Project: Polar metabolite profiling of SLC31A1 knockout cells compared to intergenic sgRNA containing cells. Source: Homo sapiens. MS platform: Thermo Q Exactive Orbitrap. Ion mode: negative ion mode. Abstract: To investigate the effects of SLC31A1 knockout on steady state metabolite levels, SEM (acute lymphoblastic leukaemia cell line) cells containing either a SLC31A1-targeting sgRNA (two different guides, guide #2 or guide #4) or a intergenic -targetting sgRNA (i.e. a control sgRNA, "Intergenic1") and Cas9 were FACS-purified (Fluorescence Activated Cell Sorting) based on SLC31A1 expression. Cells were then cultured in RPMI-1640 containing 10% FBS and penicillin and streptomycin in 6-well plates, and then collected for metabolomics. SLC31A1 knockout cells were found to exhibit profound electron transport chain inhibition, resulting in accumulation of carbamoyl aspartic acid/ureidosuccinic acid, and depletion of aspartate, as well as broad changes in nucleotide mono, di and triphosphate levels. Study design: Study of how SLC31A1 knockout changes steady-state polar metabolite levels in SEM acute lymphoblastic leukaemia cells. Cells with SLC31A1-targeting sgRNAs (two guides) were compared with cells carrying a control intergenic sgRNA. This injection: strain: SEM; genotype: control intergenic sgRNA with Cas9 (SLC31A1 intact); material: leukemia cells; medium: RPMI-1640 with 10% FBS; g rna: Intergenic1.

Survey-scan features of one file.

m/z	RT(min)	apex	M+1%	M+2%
388.966	11.55	4.5e5	13	-
263.041	11.55	3.7e5	-	-
185.009	11.55	1.2e5	-	-
423.078	11.55	1.2e5	-	-
339.057	11.55	1.1e5	-	-
167.035	11.55	1.1e5	-	-
283.264	11.55	1.1e5	-	-
270.025	11.55	8.8e4	-	-
275.041	11.57	9.0e5	13	-
154.996	11.57	4.2e5	-	-
153.990	11.57	3.7e5	-	-
602.987	11.57	3.0e5	-	-
396.970	11.57	2.7e5	-	-
315.036	11.57	2.5e5	-	-
154.049	11.57	1.4e5	-	-
200.020	11.57	1.1e5	-	-
288.036	11.57	1.0e5	-	-
242.031	11.57	1.0e5	-	-
192.023	11.57	9.6e4	-	-
200.998	11.57	9.4e4	-	-
228.984	11.57	8.6e4	-	-
307.031	11.57	8.5e4	-	-
257.030	11.59	6.4e5	18	-
197.970	11.59	1.6e5	-	-
228.015	11.59	1.3e5	-	-
169.051	11.59	1.3e5	-	-
402.011	11.59	1.1e5	-	-
237.025	11.61	4.4e5	-	-
198.060	11.61	3.4e5	-	-
125.024	11.61	1.9e5	-	-
206.030	11.61	1.8e5	-	-
185.046	11.61	1.7e5	-	-
371.539	11.61	1.5e5	-	-
171.066	11.61	9.1e4	-	-
100.985	11.61	9.1e4	-	-
178.982	11.63	3.6e5	-	-
299.041	11.63	1.4e5	-	-
263.021	11.63	1.4e5	-	-
304.996	11.63	1.1e5	-	-
293.032	11.63	9.9e4	-	-
